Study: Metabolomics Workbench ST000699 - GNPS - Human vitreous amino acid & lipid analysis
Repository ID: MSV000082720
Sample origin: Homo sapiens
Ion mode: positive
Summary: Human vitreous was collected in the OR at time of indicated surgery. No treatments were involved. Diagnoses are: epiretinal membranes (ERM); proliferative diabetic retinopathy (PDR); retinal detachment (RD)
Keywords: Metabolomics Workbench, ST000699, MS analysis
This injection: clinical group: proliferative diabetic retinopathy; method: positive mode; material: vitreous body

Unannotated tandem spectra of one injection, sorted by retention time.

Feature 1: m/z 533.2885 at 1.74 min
strong (>30%): 119.0849 133.0643 146.9818 237.1656 328.2936 473.2488 474.2593 474.2823 484.2795 533.2810
medium (5-30%): 91.0566 131.0792 297.1319 327.2968 412.8639 416.2121 470.2540 484.2621 531.6119

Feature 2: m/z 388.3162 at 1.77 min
strong (>30%): 59.0631 388.3182
medium (5-30%): 129.0529 371.2349 371.3167
weak (<5%): 59.0840 89.0657 101.0618 111.0463 194.1676 286.9102 371.2149

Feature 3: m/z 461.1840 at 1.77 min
strong (>30%): 281.1797 433.1536 461.1892
medium (5-30%): 281.1648 296.9559 299.1854 299.2391 401.1493
weak (<5%): 299.2062

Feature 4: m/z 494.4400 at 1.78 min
strong (>30%): 229.0026 435.1693 477.2135
medium (5-30%): 88.1110 117.0157 165.0290 183.0423 210.9905 359.1808 379.1085 492.7617 494.4431
weak (<5%): 88.1205 127.1098 183.0671 328.2604 350.2523

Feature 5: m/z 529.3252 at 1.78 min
strong (>30%): 59.0629
medium (5-30%): 336.9356 473.1497 511.2615

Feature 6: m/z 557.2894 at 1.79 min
strong (>30%): 119.0832 421.2079 454.1449 457.1454 496.9575 498.1006 499.2029
medium (5-30%): 59.0645 119.0926 133.0884 302.8719 452.9471

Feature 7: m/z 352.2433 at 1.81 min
strong (>30%): 165.1127 194.1140
medium (5-30%): 81.0186 94.0244 145.1203 150.0882 151.0973 164.1050 180.0975 193.1084 208.1262 210.1042 217.1787 219.1723 306.2396 335.2768
weak (<5%): 57.0755 108.0412 109.1008 116.1090 192.1043 210.1202

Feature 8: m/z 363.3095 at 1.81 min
strong (>30%): 195.1242 363.3057
medium (5-30%): 89.0619 133.0844 201.1438 202.1486 242.9816 299.1868 328.2502 328.2684
weak (<5%): 57.0710 88.1120 98.9736 145.1262 177.1108 240.9127 260.9619 281.1826 346.2661

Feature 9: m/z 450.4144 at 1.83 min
strong (>30%): 88.1123 433.1545 450.4112
medium (5-30%): 59.0641 244.9967 377.0884
weak (<5%): 279.1227

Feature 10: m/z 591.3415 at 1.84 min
strong (>30%): 591.3452
medium (5-30%): 59.0665

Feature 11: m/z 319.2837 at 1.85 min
strong (>30%): 151.0983 214.9547
medium (5-30%): 98.9778 148.8967 240.9771 258.9887 284.2173
weak (<5%): 69.0732

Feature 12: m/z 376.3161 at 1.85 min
strong (>30%): 376.3194
medium (5-30%): 201.1469 256.9646 274.9785 316.0023 316.2038 341.2116 341.2330 341.2614 341.3125
weak (<5%): 71.0852 98.9728 145.1269 153.0822 267.2633 274.9347 359.3174
